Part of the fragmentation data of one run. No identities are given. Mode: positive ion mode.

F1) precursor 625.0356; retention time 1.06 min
ProductMz | intensity
475.993 | 24
477.989 | 36
540.007 | 102
558.017 | 31
622.029 | 999
623.032 | 173

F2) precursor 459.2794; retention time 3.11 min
ProductMz | intensity
89.061 | 319
129.102 | 398
136.074 | 369
177.110 | 211
221.131 | 203
271.113 | 227
456.264 | 999

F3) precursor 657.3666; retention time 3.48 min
ProductMz | intensity
86.097 | 54
129.099 | 37
655.314 | 33
657.366 | 999

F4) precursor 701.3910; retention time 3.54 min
ProductMz | intensity
129.103 | 58
155.076 | 32
283.177 | 33
644.011 | 109
699.327 | 27
701.394 | 999

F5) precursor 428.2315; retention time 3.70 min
ProductMz | intensity
89.061 | 136
133.086 | 224
202.107 | 52
207.056 | 66
353.901 | 50
425.227 | 147
425.725 | 238
426.226 | 86
428.232 | 999

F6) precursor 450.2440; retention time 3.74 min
ProductMz | intensity
89.061 | 38
133.085 | 40
144.079 | 26
155.071 | 84
177.113 | 62
196.088 | 39
207.051 | 26
321.132 | 25
425.228 | 35
425.725 | 31
447.239 | 323
447.738 | 215
448.239 | 78
450.245 | 999

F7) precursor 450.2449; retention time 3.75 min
ProductMz | intensity
89.061 | 72
133.084 | 89
144.076 | 43
155.070 | 47
177.114 | 43
196.083 | 49
218.102 | 46
251.081 | 49
306.152 | 55
341.236 | 36
447.235 | 140
447.740 | 76
448.238 | 55
450.245 | 999

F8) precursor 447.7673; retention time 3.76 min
ProductMz | intensity
133.086 | 999
145.055 | 340
177.116 | 349
202.110 | 375
251.086 | 419

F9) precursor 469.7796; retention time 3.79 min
ProductMz | intensity
89.061 | 566
102.093 | 740
129.100 | 410
133.087 | 999
144.078 | 482
155.071 | 348
177.111 | 606
182.030 | 522
277.094 | 406

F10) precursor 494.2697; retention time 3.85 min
ProductMz | intensity
89.056 | 44
133.085 | 49
491.258 | 226
491.763 | 42
492.262 | 58
494.271 | 999

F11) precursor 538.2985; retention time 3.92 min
ProductMz | intensity
89.058 | 50
133.087 | 37
333.066 | 43
535.256 | 71
535.294 | 83
535.800 | 48
536.249 | 60
536.298 | 50
538.303 | 999

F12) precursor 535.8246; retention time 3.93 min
ProductMz | intensity
89.061 | 213
133.087 | 144
166.095 | 157
533.265 | 999
534.264 | 556

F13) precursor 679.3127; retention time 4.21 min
ProductMz | intensity
86.099 | 81
462.221 | 28
489.232 | 50
622.040 | 44
676.807 | 67
677.295 | 72
679.314 | 999

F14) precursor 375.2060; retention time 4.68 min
ProductMz | intensity
134.058 | 41
135.066 | 68
136.070 | 22
162.092 | 22
331.214 | 21
373.189 | 243
375.204 | 999

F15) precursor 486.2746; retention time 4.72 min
ProductMz | intensity
184.073 | 51
202.110 | 55
484.261 | 141
486.273 | 999

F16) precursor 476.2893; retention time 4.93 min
ProductMz | intensity
202.107 | 42
474.274 | 129
476.289 | 999

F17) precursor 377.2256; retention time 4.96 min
ProductMz | intensity
285.149 | 167
303.148 | 192
331.220 | 250
375.205 | 999

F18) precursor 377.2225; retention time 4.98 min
ProductMz | intensity
375.206 | 127
377.220 | 999

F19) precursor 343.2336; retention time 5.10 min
ProductMz | intensity
98.060 | 51
119.088 | 72
131.087 | 41
145.103 | 64
171.149 | 45
173.134 | 101
240.233 | 999
241.237 | 140
258.187 | 226

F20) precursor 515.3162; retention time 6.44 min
ProductMz | intensity
86.097 | 26
104.107 | 352
146.982 | 221
176.994 | 29
184.073 | 29
313.277 | 246
314.278 | 32
335.189 | 24
415.223 | 29
459.247 | 999
460.250 | 143
478.328 | 36
479.337 | 21

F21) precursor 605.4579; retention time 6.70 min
ProductMz | intensity
105.071 | 186
119.086 | 136
129.070 | 146
131.087 | 152
143.084 | 140
145.103 | 204
149.096 | 204
157.103 | 179
184.073 | 233
303.231 | 228
327.232 | 148
342.309 | 161
477.373 | 159
605.457 | 999

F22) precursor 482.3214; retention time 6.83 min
ProductMz | intensity
85.102 | 21
95.085 | 21
164.126 | 23
244.081 | 32
267.272 | 26
283.264 | 999
284.268 | 212
285.276 | 55
308.294 | 22
310.310 | 34
339.292 | 70
341.307 | 587
342.310 | 182
402.354 | 20

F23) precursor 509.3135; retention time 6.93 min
ProductMz | intensity
184.074 | 121
283.260 | 41
463.270 | 59
507.299 | 259
509.313 | 999

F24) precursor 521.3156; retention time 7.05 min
ProductMz | intensity
86.097 | 47
104.107 | 249
125.000 | 71
184.074 | 999
185.077 | 40
258.111 | 31
341.305 | 51
506.361 | 41
521.314 | 28

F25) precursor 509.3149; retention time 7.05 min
ProductMz | intensity
104.109 | 39
184.070 | 39
309.283 | 39
367.325 | 57
507.299 | 270
507.326 | 275
509.314 | 999

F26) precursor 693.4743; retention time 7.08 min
ProductMz | intensity
123.119 | 25
155.012 | 22
184.074 | 375
185.078 | 30
311.296 | 193
341.300 | 22
513.356 | 23
549.488 | 21
690.390 | 22
693.478 | 999

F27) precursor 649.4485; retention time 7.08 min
ProductMz | intensity
86.096 | 15
125.002 | 28
184.074 | 615
185.078 | 32
186.081 | 15
463.307 | 14
466.232 | 13
646.415 | 38
647.409 | 30
649.452 | 999

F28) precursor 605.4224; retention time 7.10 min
ProductMz | intensity
86.093 | 9
104.107 | 41
155.011 | 11
184.074 | 174
185.076 | 15
341.306 | 17
342.308 | 43
487.279 | 36
488.280 | 14
495.238 | 10
546.356 | 25
547.349 | 15
561.273 | 11
605.425 | 999

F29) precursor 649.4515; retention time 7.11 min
ProductMz | intensity
86.098 | 31
184.073 | 821
185.077 | 65
186.077 | 31
646.411 | 57
647.407 | 25
649.449 | 999

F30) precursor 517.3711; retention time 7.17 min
ProductMz | intensity
184.075 | 75
283.261 | 61
297.279 | 62
517.373 | 999

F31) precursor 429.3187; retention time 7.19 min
ProductMz | intensity
184.073 | 137
311.294 | 62
369.213 | 43
384.328 | 153
387.204 | 47
426.320 | 67
429.319 | 999

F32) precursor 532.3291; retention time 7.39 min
ProductMz | intensity
102.090 | 85
184.078 | 74
311.251 | 45
311.295 | 999
312.301 | 174
341.302 | 60
408.347 | 106
529.371 | 40
532.326 | 300

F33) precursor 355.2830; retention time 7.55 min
ProductMz | intensity
184.074 | 168
265.272 | 32
317.178 | 106
335.188 | 43
355.282 | 999

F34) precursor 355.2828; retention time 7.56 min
ProductMz | intensity
184.074 | 133
264.267 | 64
317.175 | 67
335.191 | 88
355.282 | 999

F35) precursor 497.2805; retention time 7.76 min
ProductMz | intensity
180.954 | 55
184.074 | 171
216.980 | 60
258.043 | 97
264.270 | 91
322.343 | 58
362.260 | 87
362.759 | 90
371.267 | 369
371.771 | 117
372.267 | 54
441.218 | 235
494.555 | 76
497.281 | 999

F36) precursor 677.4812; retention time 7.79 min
ProductMz | intensity
184.075 | 383
208.005 | 23
311.296 | 38
674.445 | 17
677.484 | 999

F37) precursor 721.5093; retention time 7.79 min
ProductMz | intensity
135.118 | 39
146.981 | 82
184.074 | 999
185.077 | 54
266.285 | 44
279.267 | 41
361.274 | 237
362.282 | 41
364.264 | 58
542.496 | 235
543.493 | 69
666.483 | 241
667.491 | 72
721.508 | 601

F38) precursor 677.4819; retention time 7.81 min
ProductMz | intensity
184.073 | 431
185.076 | 27
297.277 | 16
311.297 | 18
341.307 | 18
491.369 | 27
675.437 | 17
677.483 | 999

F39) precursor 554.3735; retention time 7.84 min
ProductMz | intensity
80.951 | 45
184.072 | 82
371.229 | 73
425.311 | 77
425.815 | 42
426.324 | 78
551.357 | 41
554.371 | 999

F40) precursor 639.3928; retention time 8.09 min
ProductMz | intensity
184.074 | 71
283.264 | 29
637.376 | 167
639.393 | 999

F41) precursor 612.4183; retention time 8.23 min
ProductMz | intensity
117.093 | 42
184.072 | 36
255.232 | 63
283.264 | 56
339.292 | 27
612.418 | 999

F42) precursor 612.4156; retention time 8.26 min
ProductMz | intensity
255.228 | 32
283.262 | 30
610.330 | 21
612.416 | 999

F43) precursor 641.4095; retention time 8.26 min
ProductMz | intensity
134.060 | 15
146.982 | 18
283.259 | 25
638.382 | 46
638.466 | 21
639.394 | 430
641.409 | 999

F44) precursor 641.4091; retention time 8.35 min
ProductMz | intensity
146.982 | 7
184.073 | 10
283.252 | 7
556.354 | 8
638.380 | 19
639.394 | 176
641.410 | 999

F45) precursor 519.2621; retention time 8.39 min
ProductMz | intensity
184.076 | 119
363.178 | 46
517.348 | 53
519.263 | 999

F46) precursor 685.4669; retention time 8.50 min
ProductMz | intensity
184.076 | 36
283.266 | 137
284.268 | 40
297.281 | 323
298.284 | 53
311.296 | 439
312.299 | 87
327.227 | 32
333.207 | 31
399.366 | 26
682.638 | 259
683.447 | 37
683.638 | 124
685.468 | 999

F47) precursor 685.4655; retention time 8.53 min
ProductMz | intensity
184.072 | 41
283.264 | 210
284.270 | 41
297.280 | 599
298.283 | 153
299.284 | 35
311.295 | 772
312.299 | 164
398.360 | 64
399.375 | 32
682.633 | 380
683.448 | 111
683.638 | 274
685.467 | 999

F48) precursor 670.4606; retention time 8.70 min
ProductMz | intensity
184.073 | 33
283.263 | 78
284.268 | 19
311.294 | 95
312.300 | 20
447.296 | 15
667.411 | 44
667.444 | 44
668.418 | 26
668.625 | 63
670.460 | 999

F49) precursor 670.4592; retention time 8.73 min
ProductMz | intensity
184.074 | 20
283.265 | 97
284.269 | 34
311.293 | 116
312.299 | 24
667.448 | 29
668.619 | 65
670.457 | 999

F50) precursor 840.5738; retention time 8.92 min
ProductMz | intensity
146.983 | 63
184.074 | 999
185.077 | 59
653.481 | 72
654.481 | 74
657.508 | 169
658.511 | 61
778.473 | 89
779.483 | 61
781.500 | 161
782.508 | 83
837.546 | 67
838.561 | 112
840.575 | 218

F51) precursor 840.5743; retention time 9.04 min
ProductMz | intensity
86.098 | 50
146.983 | 69
184.074 | 999
185.077 | 78
653.546 | 49
655.500 | 33
655.565 | 40
657.506 | 82
658.512 | 54
781.502 | 104
782.501 | 56
837.621 | 37
838.551 | 45
840.573 | 171

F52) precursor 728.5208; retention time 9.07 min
ProductMz | intensity
86.098 | 52
146.983 | 557
164.991 | 49
184.074 | 999
185.077 | 38
523.476 | 193
524.477 | 83
545.457 | 255
546.458 | 80
666.481 | 29
668.500 | 58
669.448 | 242
670.453 | 106
728.517 | 520

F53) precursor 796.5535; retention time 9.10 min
ProductMz | intensity
146.982 | 124
184.074 | 999
185.078 | 63
611.468 | 138
612.468 | 48
613.482 | 62
652.541 | 48
655.568 | 46
735.459 | 100
736.463 | 41
737.475 | 48
782.568 | 61
794.536 | 68
796.551 | 68

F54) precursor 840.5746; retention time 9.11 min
ProductMz | intensity
86.097 | 36
146.982 | 74
184.074 | 999
185.077 | 67
653.551 | 43
655.567 | 36
657.508 | 129
658.513 | 45
781.499 | 138
782.509 | 70
782.558 | 46
837.614 | 61
838.560 | 51
840.574 | 173

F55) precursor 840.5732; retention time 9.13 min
ProductMz | intensity
146.982 | 63
184.074 | 999
185.077 | 82
655.492 | 49
655.565 | 41
657.510 | 128
658.510 | 49
779.488 | 45
781.501 | 150
782.504 | 74
782.570 | 40
837.620 | 48
838.560 | 39
840.573 | 119

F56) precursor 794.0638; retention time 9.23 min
ProductMz | intensity
86.097 | 52
146.982 | 152
184.074 | 999
185.078 | 108
605.549 | 80
606.557 | 53
611.466 | 83
651.536 | 172
652.538 | 85
653.550 | 47
655.572 | 50
735.463 | 69
736.465 | 48
782.572 | 65

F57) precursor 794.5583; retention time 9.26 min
ProductMz | intensity
146.982 | 203
184.074 | 999
185.078 | 80
599.506 | 58
606.559 | 57
611.465 | 115
621.488 | 50
651.535 | 216
652.540 | 111
655.570 | 68
733.520 | 51
735.461 | 99
782.567 | 95
783.572 | 49

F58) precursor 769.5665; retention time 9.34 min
ProductMz | intensity
86.098 | 40
146.982 | 210
184.074 | 999
185.076 | 42
627.536 | 162
628.546 | 67
707.506 | 88
708.506 | 66
709.514 | 89
723.503 | 50
754.537 | 33
756.555 | 56
766.575 | 90
767.583 | 40

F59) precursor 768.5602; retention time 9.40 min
ProductMz | intensity
86.096 | 68
146.982 | 309
184.074 | 999
599.504 | 60
627.535 | 289
628.536 | 104
697.487 | 72
707.497 | 158
708.506 | 82
709.517 | 153
710.520 | 59
723.501 | 51
756.553 | 85
766.578 | 114

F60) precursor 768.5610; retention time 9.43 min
ProductMz | intensity
146.983 | 288
184.074 | 999
185.078 | 62
341.308 | 146
599.507 | 62
627.535 | 422
628.537 | 186
629.549 | 71
707.504 | 179
708.505 | 69
709.516 | 117
710.525 | 54
756.556 | 105
766.574 | 123

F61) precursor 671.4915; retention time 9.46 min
ProductMz | intensity
184.076 | 26
283.263 | 181
284.267 | 52
311.295 | 182
312.298 | 89
335.235 | 38
391.249 | 46
668.622 | 110
668.780 | 69
669.114 | 78
669.457 | 60
669.619 | 51
669.776 | 56
671.487 | 999

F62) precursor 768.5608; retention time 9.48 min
ProductMz | intensity
86.097 | 61
146.983 | 328
184.074 | 999
185.078 | 68
341.306 | 242
342.311 | 88
627.535 | 793
628.541 | 415
629.544 | 78
707.501 | 121
708.507 | 52
709.518 | 93
756.556 | 101
766.576 | 100

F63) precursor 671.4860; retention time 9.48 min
ProductMz | intensity
283.264 | 173
284.269 | 26
297.283 | 23
311.296 | 274
312.300 | 56
335.222 | 48
337.275 | 26
557.377 | 24
668.620 | 111
668.773 | 41
669.098 | 40
669.450 | 63
669.638 | 49
671.486 | 999

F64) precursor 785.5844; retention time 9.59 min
ProductMz | intensity
86.097 | 36
146.982 | 323
164.993 | 21
184.074 | 999
185.077 | 49
577.521 | 103
578.524 | 44
599.502 | 163
600.505 | 67
723.495 | 188
724.499 | 94
725.502 | 32
782.568 | 290
783.572 | 155

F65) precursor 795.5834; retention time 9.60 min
ProductMz | intensity
86.098 | 105
146.983 | 397
164.008 | 64
184.074 | 999
599.501 | 90
651.532 | 76
653.549 | 112
721.476 | 86
723.495 | 62
737.470 | 101
749.515 | 84
780.556 | 133
781.559 | 63
782.571 | 131

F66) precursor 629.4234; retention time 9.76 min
ProductMz | intensity
158.962 | 88
269.241 | 108
283.259 | 101
626.569 | 78
629.424 | 999

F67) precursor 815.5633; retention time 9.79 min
ProductMz | intensity
86.098 | 40
146.982 | 93
184.074 | 999
185.078 | 57
207.999 | 75
627.539 | 49
628.536 | 50
629.543 | 40
755.501 | 47
811.610 | 55
812.530 | 99
812.614 | 68
813.618 | 40
815.565 | 639

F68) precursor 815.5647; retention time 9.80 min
ProductMz | intensity
146.982 | 122
184.074 | 999
185.077 | 88
207.999 | 55
627.539 | 32
628.537 | 34
629.554 | 36
755.484 | 30
811.601 | 28
812.525 | 78
812.604 | 67
813.542 | 56
813.600 | 27
815.568 | 529

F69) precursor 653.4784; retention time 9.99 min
ProductMz | intensity
226.948 | 24
311.293 | 37
317.208 | 212
318.213 | 25
337.275 | 34
373.236 | 58
650.116 | 27
653.477 | 999

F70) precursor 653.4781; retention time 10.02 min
ProductMz | intensity
226.951 | 69
283.267 | 30
297.278 | 27
311.294 | 35
317.209 | 190
318.210 | 32
373.234 | 34
634.435 | 34
653.477 | 999

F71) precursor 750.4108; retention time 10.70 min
ProductMz | intensity
216.924 | 42
226.951 | 87
361.273 | 24
693.360 | 21
709.383 | 999
710.386 | 506
711.286 | 23
711.383 | 457
712.386 | 182
713.392 | 25

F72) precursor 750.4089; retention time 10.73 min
ProductMz | intensity
216.923 | 21
226.952 | 39
361.279 | 21
693.355 | 21
709.253 | 25
709.383 | 999
710.386 | 521
711.277 | 20
711.382 | 550
712.383 | 155
713.391 | 35
750.404 | 26

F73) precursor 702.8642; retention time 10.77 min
ProductMz | intensity
90.977 | 89
158.965 | 353
184.073 | 60
226.953 | 999
265.962 | 90
294.945 | 99
312.301 | 44
313.303 | 63
362.926 | 214
430.907 | 55
645.374 | 90
677.790 | 43
678.141 | 54
678.485 | 42

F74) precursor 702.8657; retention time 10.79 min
ProductMz | intensity
90.976 | 35
158.965 | 166
226.953 | 999
265.964 | 75
294.935 | 51
362.926 | 190
430.922 | 46
645.363 | 90
677.456 | 36
700.479 | 52
700.953 | 48

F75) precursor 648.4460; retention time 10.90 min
ProductMz | intensity
158.965 | 56
216.924 | 63
226.951 | 167
347.179 | 57
441.288 | 40
648.448 | 999

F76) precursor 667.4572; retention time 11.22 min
ProductMz | intensity
90.976 | 65
129.984 | 47
158.965 | 222
216.925 | 49
218.918 | 36
226.953 | 399
265.962 | 104
283.261 | 89
311.297 | 142
312.299 | 38
667.458 | 999

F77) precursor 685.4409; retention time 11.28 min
ProductMz | intensity
158.966 | 15
216.924 | 19
226.952 | 26
297.277 | 14
311.295 | 28
398.368 | 16
667.454 | 22
667.790 | 14
682.135 | 18
682.434 | 10
682.626 | 17
682.800 | 18
683.633 | 13
685.438 | 999

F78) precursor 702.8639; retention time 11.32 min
ProductMz | intensity
90.977 | 83
158.965 | 260
226.952 | 999
227.958 | 37
265.965 | 82
294.936 | 46
362.927 | 124
495.266 | 132
551.328 | 151
607.392 | 137
663.453 | 52

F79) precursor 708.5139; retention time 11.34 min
ProductMz | intensity
265.963 | 61
439.209 | 71
495.269 | 670
496.269 | 250
551.333 | 928
552.332 | 350
553.341 | 70
607.392 | 999
608.396 | 398
609.394 | 75
663.456 | 939
664.460 | 411
665.465 | 116
705.488 | 61

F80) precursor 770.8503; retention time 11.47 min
ProductMz | intensity
90.978 | 40
129.987 | 36
158.964 | 132
226.952 | 999
227.958 | 24
265.961 | 123
294.938 | 58
362.926 | 211
430.913 | 142
498.909 | 21
629.493 | 23
728.478 | 24

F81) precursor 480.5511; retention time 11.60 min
ProductMz | intensity
158.962 | 41
480.552 | 999

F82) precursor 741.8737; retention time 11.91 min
ProductMz | intensity
90.977 | 66
129.988 | 237
158.964 | 203
197.976 | 78
200.950 | 57
226.952 | 715
265.963 | 999
266.970 | 91
336.929 | 57
362.933 | 112
401.941 | 128
430.910 | 54
599.501 | 59

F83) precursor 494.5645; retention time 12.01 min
ProductMz | intensity
90.977 | 228
129.989 | 41
158.964 | 415
226.953 | 288
270.320 | 52
492.551 | 172
494.567 | 999

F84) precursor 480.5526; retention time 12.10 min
ProductMz | intensity
216.923 | 27
480.552 | 999

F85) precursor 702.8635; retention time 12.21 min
ProductMz | intensity
90.977 | 77
158.964 | 245
184.076 | 31
226.952 | 999
227.955 | 46
294.939 | 65
362.927 | 138
430.913 | 82

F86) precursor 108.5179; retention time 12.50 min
ProductMz | intensity
72.938 | 544
81.937 | 85
87.005 | 398
90.948 | 416
96.009 | 128
97.951 | 70
99.947 | 999
100.944 | 94

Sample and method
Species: Mus musculus
Acquired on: impact
Preparation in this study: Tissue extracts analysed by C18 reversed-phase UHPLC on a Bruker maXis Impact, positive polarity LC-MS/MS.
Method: C18 RP-UHPLC positive maXis Impact
Treatment: Candida colonization
Material: uterus
Keywords: SEED Grants, Mouse, Metabolomics, Vaginal Microbiome
Accession: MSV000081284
